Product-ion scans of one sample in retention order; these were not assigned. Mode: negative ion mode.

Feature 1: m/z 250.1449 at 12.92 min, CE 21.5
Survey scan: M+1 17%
++++ (above 60% of base peak): m/z 250.145
++ (5-25%): m/z 103.919
+ (below 5%): m/z 73.008 / 82.941 / 134.986 / 145.060 / 152.875 / 178.134 / 204.980

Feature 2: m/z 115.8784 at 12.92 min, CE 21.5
++++ (above 60% of base peak): m/z 99.924
++ (5-25%): m/z 115.881

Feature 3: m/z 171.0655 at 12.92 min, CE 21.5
++++ (above 60% of base peak): m/z 127.075 / 171.066

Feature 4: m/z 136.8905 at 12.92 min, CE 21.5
++++ (above 60% of base peak): m/z 136.891
+++ (25-60%): m/z 93.033

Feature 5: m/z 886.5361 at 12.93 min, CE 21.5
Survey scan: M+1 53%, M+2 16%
++++ (above 60% of base peak): m/z 158.974
+++ (25-60%): m/z 115.919
++ (5-25%): m/z 100.932

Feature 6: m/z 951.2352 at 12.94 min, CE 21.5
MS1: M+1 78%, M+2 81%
++++ (above 60% of base peak): m/z 91.021 / 165.040
+++ (25-60%): m/z 223.028 / 239.060
++ (5-25%): m/z 297.047 / 313.079
+ (below 5%): m/z 74.989 / 92.977 / 93.000 / 149.008

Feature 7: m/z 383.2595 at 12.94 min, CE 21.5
++++ (above 60% of base peak): m/z 383.353
++ (5-25%): m/z 383.262
+ (below 5%): m/z 383.435 / 383.456

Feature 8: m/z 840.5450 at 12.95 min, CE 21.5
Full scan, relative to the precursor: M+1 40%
++++ (above 60% of base peak): m/z 112.984
++ (5-25%): m/z 68.994
+ (below 5%): m/z 390.701 / 400.464

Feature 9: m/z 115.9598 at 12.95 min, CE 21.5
++++ (above 60% of base peak): m/z 99.924
++ (5-25%): m/z 71.057 / 115.961
+ (below 5%): m/z 71.061

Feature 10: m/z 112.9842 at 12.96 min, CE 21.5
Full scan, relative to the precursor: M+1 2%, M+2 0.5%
++++ (above 60% of base peak): m/z 68.994
++ (5-25%): m/z 112.984

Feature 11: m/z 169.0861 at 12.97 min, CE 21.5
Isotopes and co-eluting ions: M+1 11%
++++ (above 60% of base peak): m/z 125.096
+++ (25-60%): m/z 169.086
++ (5-25%): m/z 70.062 / 70.067 / 71.048 / 97.065 / 125.060 / 141.090
+ (below 5%): m/z 74.020

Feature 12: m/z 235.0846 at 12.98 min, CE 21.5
++++ (above 60% of base peak): m/z 69.884
+++ (25-60%): m/z 69.880 / 90.932 / 145.015 / 146.958
++ (5-25%): m/z 99.909 / 102.932 / 106.135 / 106.927 / 128.985

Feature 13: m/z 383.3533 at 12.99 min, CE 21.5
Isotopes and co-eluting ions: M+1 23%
++++ (above 60% of base peak): m/z 383.353
+ (below 5%): m/z 337.348

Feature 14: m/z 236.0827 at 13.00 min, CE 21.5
++++ (above 60% of base peak): m/z 176.024 / 178.040
+++ (25-60%): m/z 103.919 / 174.009
++ (5-25%): m/z 76.948 / 90.932 / 91.930 / 107.925 / 236.085

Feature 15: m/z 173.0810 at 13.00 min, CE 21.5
++++ (above 60% of base peak): m/z 111.080 / 173.081
++ (5-25%): m/z 59.012 / 99.924 / 115.919 / 116.927 / 127.112 / 129.054 / 129.091
+ (below 5%): m/z 73.967 / 94.893 / 141.001

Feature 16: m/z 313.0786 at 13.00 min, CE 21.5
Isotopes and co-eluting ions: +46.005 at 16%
++++ (above 60% of base peak): m/z 75.007 / 91.021
++ (5-25%): m/z 255.232 / 297.047
+ (below 5%): m/z 53.962

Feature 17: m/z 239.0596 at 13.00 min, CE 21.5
++++ (above 60% of base peak): m/z 223.028
+++ (25-60%): m/z 70.933 / 195.138

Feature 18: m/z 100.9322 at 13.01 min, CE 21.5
++++ (above 60% of base peak): m/z 100.932
+++ (25-60%): m/z 99.924 / 100.925
+ (below 5%): m/z 100.967 / 101.023

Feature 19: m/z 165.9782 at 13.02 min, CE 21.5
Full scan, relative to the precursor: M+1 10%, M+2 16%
++++ (above 60% of base peak): m/z 165.978
+ (below 5%): m/z 60.962 / 68.906 / 91.124 / 150.007

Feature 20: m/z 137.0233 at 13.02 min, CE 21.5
++++ (above 60% of base peak): m/z 93.033 / 137.023
++ (5-25%): m/z 72.963

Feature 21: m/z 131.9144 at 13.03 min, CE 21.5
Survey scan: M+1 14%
++++ (above 60% of base peak): m/z 115.919
++ (5-25%): m/z 99.924 / 100.932

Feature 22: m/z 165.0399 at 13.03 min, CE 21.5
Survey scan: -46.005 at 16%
++++ (above 60% of base peak): m/z 149.009 / 165.040
+++ (25-60%): m/z 121.028
++ (5-25%): m/z 109.056

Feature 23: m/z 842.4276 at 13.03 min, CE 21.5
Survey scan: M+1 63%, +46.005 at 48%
++++ (above 60% of base peak): m/z 842.429
++ (5-25%): m/z 824.418
+ (below 5%): m/z 140.033 / 195.909 / 206.134 / 356.727 / 522.106

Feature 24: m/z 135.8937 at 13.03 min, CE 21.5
++++ (above 60% of base peak): m/z 135.894
+ (below 5%): m/z 72.947 / 93.033

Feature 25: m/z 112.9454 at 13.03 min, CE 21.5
++++ (above 60% of base peak): m/z 68.994

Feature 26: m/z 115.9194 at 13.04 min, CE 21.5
++++ (above 60% of base peak): m/z 115.919
++ (5-25%): m/z 99.924

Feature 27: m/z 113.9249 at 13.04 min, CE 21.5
++++ (above 60% of base peak): m/z 113.925
+++ (25-60%): m/z 68.994 / 69.998
++ (5-25%): m/z 97.930
+ (below 5%): m/z 69.059 / 91.050

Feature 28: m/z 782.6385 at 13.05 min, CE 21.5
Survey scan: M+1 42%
++++ (above 60% of base peak): m/z 722.617

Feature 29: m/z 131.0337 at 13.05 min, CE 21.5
++++ (above 60% of base peak): m/z 113.925
+++ (25-60%): m/z 87.044 / 131.034
++ (5-25%): m/z 85.064 / 99.924

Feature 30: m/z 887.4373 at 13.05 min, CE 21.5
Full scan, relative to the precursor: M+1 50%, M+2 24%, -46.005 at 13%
++++ (above 60% of base peak): m/z 579.202
+++ (25-60%): m/z 795.425
++ (5-25%): m/z 196.037 / 214.047 / 270.968 / 476.277 / 533.197 / 535.209 / 553.223 / 869.066 / 887.435
+ (below 5%): m/z 88.890 / 102.036 / 213.835 / 364.691 / 568.358

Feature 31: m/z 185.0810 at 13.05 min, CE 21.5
++++ (above 60% of base peak): m/z 141.091 / 156.894 / 185.082
+++ (25-60%): m/z 140.899
++ (5-25%): m/z 72.075 / 125.096 / 179.962

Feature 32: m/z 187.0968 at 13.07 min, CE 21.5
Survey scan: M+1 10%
++++ (above 60% of base peak): m/z 187.097
+++ (25-60%): m/z 125.096
++ (5-25%): m/z 71.055 / 142.897 / 143.898 / 158.892 / 159.893
+ (below 5%): m/z 71.051 / 71.912 / 126.099 / 139.956

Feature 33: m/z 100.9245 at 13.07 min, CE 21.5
++++ (above 60% of base peak): m/z 100.925
++ (5-25%): m/z 71.002

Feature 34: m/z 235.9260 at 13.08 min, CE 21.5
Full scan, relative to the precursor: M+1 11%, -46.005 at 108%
++++ (above 60% of base peak): m/z 176.025 / 178.040
+++ (25-60%): m/z 91.930 / 174.009
++ (5-25%): m/z 82.878 / 82.990 / 85.924 / 93.867 / 103.919 / 116.984

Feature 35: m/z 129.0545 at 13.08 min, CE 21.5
++++ (above 60% of base peak): m/z 85.028 / 99.924
+++ (25-60%): m/z 92.128 / 101.023 / 129.054
++ (5-25%): m/z 63.950

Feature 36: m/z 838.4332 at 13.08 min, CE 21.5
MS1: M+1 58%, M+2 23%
++++ (above 60% of base peak): m/z 838.433
+++ (25-60%): m/z 778.395 / 820.426
++ (5-25%): m/z 70.947 / 141.959 / 145.947 / 196.895 / 279.233 / 415.225 / 540.182 / 617.269 / 695.461 / 736.499
+ (below 5%): m/z 196.038

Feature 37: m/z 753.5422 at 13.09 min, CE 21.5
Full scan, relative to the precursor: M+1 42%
++++ (above 60% of base peak): m/z 666.511
+++ (25-60%): m/z 377.210 / 753.543
++ (5-25%): m/z 71.053 / 71.059 / 71.062 / 74.058 / 78.957 / 152.995 / 241.218 / 288.293 / 395.220 / 424.286
+ (below 5%): m/z 716.152

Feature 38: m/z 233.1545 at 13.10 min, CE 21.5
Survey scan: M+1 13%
++++ (above 60% of base peak): m/z 233.154
+ (below 5%): m/z 75.104 / 83.049 / 84.921 / 89.096 / 126.074 / 140.121 / 151.977 / 188.942

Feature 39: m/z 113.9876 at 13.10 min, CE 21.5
++++ (above 60% of base peak): m/z 68.994 / 69.998
+++ (25-60%): m/z 97.930
++ (5-25%): m/z 113.988
+ (below 5%): m/z 76.969

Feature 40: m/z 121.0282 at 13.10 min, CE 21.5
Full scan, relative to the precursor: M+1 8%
++++ (above 60% of base peak): m/z 121.028
++ (5-25%): m/z 94.029
+ (below 5%): m/z 93.976

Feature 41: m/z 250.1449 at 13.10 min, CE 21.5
++++ (above 60% of base peak): m/z 250.145
+++ (25-60%): m/z 68.899
++ (5-25%): m/z 68.895
+ (below 5%): m/z 103.919 / 132.148 / 136.991 / 158.932 / 185.121

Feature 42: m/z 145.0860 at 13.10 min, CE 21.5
++++ (above 60% of base peak): m/z 115.919
+++ (25-60%): m/z 100.932
++ (5-25%): m/z 101.059 / 116.919
+ (below 5%): m/z 83.049 / 99.925 / 101.932 / 116.927 / 145.086

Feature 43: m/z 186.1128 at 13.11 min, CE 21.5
++++ (above 60% of base peak): m/z 186.113
+++ (25-60%): m/z 125.096
++ (5-25%): m/z 142.897 / 158.892
+ (below 5%): m/z 97.064 / 120.909

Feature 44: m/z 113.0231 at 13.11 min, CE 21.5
++++ (above 60% of base peak): m/z 68.994

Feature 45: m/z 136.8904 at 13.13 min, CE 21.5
++++ (above 60% of base peak): m/z 136.891
++ (5-25%): m/z 93.033
+ (below 5%): m/z 122.011

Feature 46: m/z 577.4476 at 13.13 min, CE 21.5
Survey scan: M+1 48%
++++ (above 60% of base peak): m/z 99.007 / 101.059 / 369.301
++ (5-25%): m/z 120.136 / 122.860 / 225.149 / 383.036 / 444.534 / 450.239 / 547.086 / 554.614

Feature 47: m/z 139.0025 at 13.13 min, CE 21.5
++++ (above 60% of base peak): m/z 111.007 / 139.003
+++ (25-60%): m/z 96.959
++ (5-25%): m/z 53.016

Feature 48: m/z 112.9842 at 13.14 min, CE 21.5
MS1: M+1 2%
++++ (above 60% of base peak): m/z 68.994
++ (5-25%): m/z 112.984

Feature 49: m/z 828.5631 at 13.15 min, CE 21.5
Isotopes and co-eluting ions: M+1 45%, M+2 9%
++++ (above 60% of base peak): m/z 828.563
++ (5-25%): m/z 92.065 / 377.210
+ (below 5%): m/z 92.059 / 112.984 / 114.948 / 135.154 / 152.995 / 223.002 / 241.012 / 241.217 / 279.232 / 280.239 / 288.293 / 297.040 / 434.488 / 539.263 / 768.546

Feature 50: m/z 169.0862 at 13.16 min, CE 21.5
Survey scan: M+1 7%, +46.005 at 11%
++++ (above 60% of base peak): m/z 125.096
+++ (25-60%): m/z 169.086
++ (5-25%): m/z 71.049 / 84.876 / 96.083 / 97.064 / 125.059

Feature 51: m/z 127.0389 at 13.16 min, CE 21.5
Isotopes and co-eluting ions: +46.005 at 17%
++++ (above 60% of base peak): m/z 71.056 / 71.060 / 83.049 / 127.039
+++ (25-60%): m/z 54.056 / 71.064

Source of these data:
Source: Solanum lycopersicum
Acquired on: Thermo Q Exactive Plus Orbitrap
Material: roots
Extract: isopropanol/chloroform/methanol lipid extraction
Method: C30 reversed phase, negative mode
Treatment: control (no waterlogging)
Strain: Moneymaker
Sample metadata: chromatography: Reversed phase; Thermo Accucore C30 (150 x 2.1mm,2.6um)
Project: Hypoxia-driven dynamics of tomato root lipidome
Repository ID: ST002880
